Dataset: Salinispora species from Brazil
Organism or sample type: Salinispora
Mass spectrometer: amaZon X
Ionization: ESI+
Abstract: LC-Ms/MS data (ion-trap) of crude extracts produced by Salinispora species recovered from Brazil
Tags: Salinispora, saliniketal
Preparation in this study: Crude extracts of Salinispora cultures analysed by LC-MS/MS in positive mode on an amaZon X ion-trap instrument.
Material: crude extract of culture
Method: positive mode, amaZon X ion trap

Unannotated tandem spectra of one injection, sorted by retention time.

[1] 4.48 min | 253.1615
207.1171 100; 234.9039 64; 235.0990 40; 224.1310 38; 234.0545 31; 210.9816 16; 211.1392 6.

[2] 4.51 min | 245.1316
226.9659 100; 227.1696 67; 217.0542 43; 220.8966 6.

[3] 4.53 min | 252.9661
224.1078 100; 234.0086 56; 239.0224 32.

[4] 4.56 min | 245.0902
226.1483 100; 227.1152 57; 217.0229 54.

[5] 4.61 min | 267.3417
203.0176 100; 203.9882 17; 223.0855 10; 248.1790 7.

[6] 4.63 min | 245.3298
227.0435 100; 225.9367 74; 217.0854 37; 231.8354 25.

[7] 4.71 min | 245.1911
227.0897 100; 217.1167 75.

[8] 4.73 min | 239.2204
217.9883 100; 202.0541 19; 221.0529 6.

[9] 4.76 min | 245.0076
227.0512 100; 202.0855 42; 226.2094 26; 229.9260 8.

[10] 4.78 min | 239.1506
213.8984 100; 210.1157 31; 225.8657 22; 224.9594 15; 218.8854 1.

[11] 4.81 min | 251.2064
223.1208 100; 222.8981 62; 224.9294 31; 204.9889 17; 233.1109 8; 232.0170 8; 237.8854 3.

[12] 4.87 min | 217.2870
206.0518 100.
